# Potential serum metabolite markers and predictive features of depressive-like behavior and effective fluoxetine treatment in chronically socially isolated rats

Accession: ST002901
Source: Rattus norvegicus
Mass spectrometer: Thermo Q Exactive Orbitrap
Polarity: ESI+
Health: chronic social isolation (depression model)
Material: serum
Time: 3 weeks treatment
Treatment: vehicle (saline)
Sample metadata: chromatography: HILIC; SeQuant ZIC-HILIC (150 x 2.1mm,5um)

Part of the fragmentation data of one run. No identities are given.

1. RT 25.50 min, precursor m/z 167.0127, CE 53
101.5800 [100%]
123.5780 [100%]
161.2208 [94%]
53.7678 [92%]
122.9089 [92%]
89.2985 [89%]
88.1385 [81%]
73.7026 [77%]
54.3050 [74%]
57.9422 [73%]

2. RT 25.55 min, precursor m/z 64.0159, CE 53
62.2126 [100%]
56.2048 [97%]
54.0123 [96%]

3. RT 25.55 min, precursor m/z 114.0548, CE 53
114.0554 [100%]
55.9662 [35%]

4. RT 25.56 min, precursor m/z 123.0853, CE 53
96.0446 [100%]
80.0499 [72%]
97.0785 [40%]
90.8955 [37%]
50.9403 [30%]
55.9066 [29%]

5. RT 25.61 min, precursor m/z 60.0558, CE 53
60.0561 [100%]
60.0813 [28%]
60.0449 [20%]

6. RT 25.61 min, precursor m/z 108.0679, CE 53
72.2125 [100%]

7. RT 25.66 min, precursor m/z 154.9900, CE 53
60.5264 [100%]
53.2039 [75%]
52.9772 [71%]
54.7876 [70%]

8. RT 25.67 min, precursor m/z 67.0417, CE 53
54.3759 [100%]
52.2281 [91%]
51.4721 [89%]
51.5977 [84%]

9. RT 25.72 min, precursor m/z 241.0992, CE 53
128.0164 [100%]
127.0126 [88%]
241.1006 [32%]
129.0657 [31%]
182.0629 [21%]
154.0747 [20%]
102.1139 [19%]
151.9436 [17%]
197.2542 [16%]
218.2787 [16%]
167.9525 [16%]
53.0658 [13%]

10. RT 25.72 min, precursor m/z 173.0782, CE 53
86.0967 [100%]
173.0786 [77%]
143.0433 [68%]
85.8695 [66%]
120.0555 [62%]

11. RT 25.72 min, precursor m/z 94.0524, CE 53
54.0344 [100%]
86.2232 [56%]
57.4042 [45%]
53.3254 [44%]
50.3102 [43%]

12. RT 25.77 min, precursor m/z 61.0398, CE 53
61.0401 [100%]
57.0724 [2%]
58.4002 [2%]

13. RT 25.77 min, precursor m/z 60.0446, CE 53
60.0561 [100%]
60.0813 [30%]
60.0449 [18%]

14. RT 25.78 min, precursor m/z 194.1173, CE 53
107.0497 [100%]
135.0446 [73%]
194.1183 [57%]
70.9420 [24%]
88.9527 [20%]

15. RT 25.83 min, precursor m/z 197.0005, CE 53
72.9374 [100%]
144.1012 [46%]
79.9705 [40%]
53.0411 [37%]

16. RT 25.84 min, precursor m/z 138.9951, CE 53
68.1501 [100%]
87.2544 [91%]
76.6627 [81%]
66.2964 [75%]

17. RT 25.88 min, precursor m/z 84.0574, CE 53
56.0499 [100%]
74.0965 [59%]

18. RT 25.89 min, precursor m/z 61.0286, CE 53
61.0401 [100%]

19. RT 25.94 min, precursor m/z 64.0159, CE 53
52.9221 [100%]
56.8912 [100%]

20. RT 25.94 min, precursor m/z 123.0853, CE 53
80.0497 [100%]
96.0447 [91%]
119.3266 [67%]
67.6901 [59%]
93.9728 [59%]
73.6895 [58%]
107.5209 [54%]
65.6635 [50%]

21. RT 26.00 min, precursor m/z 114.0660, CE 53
114.0665 [100%]
60.5901 [18%]
53.6620 [18%]
57.5436 [18%]

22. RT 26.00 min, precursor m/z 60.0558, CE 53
60.0561 [100%]
60.0813 [23%]
60.0449 [18%]

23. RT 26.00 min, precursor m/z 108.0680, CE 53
73.7719 [100%]
78.4029 [93%]
65.2419 [90%]
71.6212 [79%]
60.7830 [79%]
53.7889 [78%]

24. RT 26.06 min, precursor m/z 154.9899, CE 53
109.2308 [100%]
72.4363 [92%]
147.2124 [92%]
108.7366 [90%]
56.3120 [85%]

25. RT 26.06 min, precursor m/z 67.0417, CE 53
61.4208 [100%]
59.3515 [79%]
53.8512 [74%]

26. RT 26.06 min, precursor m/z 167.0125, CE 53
126.0188 [100%]
54.0484 [53%]
89.0123 [52%]
90.0538 [52%]

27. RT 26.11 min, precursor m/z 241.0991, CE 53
128.0157 [100%]
127.0127 [97%]
241.1011 [36%]
115.8548 [23%]
88.9515 [21%]

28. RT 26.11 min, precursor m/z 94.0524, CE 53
54.0343 [100%]
81.3012 [75%]
74.3081 [75%]
83.9824 [69%]
50.7468 [64%]

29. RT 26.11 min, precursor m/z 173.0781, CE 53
86.0967 [100%]
68.8641 [56%]
58.5789 [53%]
151.0893 [52%]

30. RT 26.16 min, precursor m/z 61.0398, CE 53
61.0401 [100%]
53.3289 [2%]
59.2608 [2%]
58.1659 [1%]

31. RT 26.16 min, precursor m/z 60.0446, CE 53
60.0449 [100%]
53.9373 [3%]

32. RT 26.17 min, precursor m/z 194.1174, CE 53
107.0493 [100%]
135.0444 [93%]
194.1192 [77%]
137.0935 [49%]
58.0656 [47%]
157.1155 [45%]
103.9797 [42%]
142.1038 [40%]

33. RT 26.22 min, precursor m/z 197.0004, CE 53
72.9375 [100%]
94.3962 [46%]
70.9577 [44%]
155.6138 [43%]
65.7095 [43%]
179.5072 [42%]
186.2864 [40%]
69.6968 [38%]
54.5889 [35%]

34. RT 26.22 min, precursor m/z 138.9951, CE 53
121.0395 [100%]
63.4759 [97%]
106.4604 [96%]
104.6762 [94%]
126.3727 [94%]
136.3848 [93%]
77.4893 [88%]
92.7887 [85%]
117.2756 [83%]
96.1415 [81%]
57.4704 [78%]

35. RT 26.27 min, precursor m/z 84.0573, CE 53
56.0499 [100%]
82.1093 [47%]

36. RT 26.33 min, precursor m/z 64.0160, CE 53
64.0186 [100%]
57.8922 [53%]
56.9936 [51%]
60.2109 [51%]
52.5606 [50%]
52.0517 [49%]
53.8399 [49%]
52.6893 [48%]
57.9066 [48%]
55.9895 [48%]
54.5165 [47%]
52.7343 [47%]
58.6329 [46%]
50.1042 [46%]
59.2868 [46%]
59.0334 [45%]
55.3415 [44%]
61.0306 [43%]
52.3059 [42%]
58.9248 [42%]
52.1694 [41%]
52.2597 [41%]
55.7052 [39%]

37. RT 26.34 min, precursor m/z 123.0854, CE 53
96.0448 [100%]
80.0498 [71%]
95.0684 [53%]
71.7902 [51%]
62.5021 [45%]
81.4828 [45%]
62.4037 [42%]
51.3361 [40%]

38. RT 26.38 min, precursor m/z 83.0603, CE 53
83.0607 [100%]
53.0615 [24%]

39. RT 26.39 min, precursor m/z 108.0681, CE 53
85.7361 [100%]
65.4217 [89%]
65.2296 [87%]
50.6637 [85%]
91.6655 [83%]
81.8616 [82%]
71.0878 [79%]
51.1982 [75%]

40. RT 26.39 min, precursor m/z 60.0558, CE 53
60.0561 [100%]
60.0812 [26%]
60.0449 [26%]
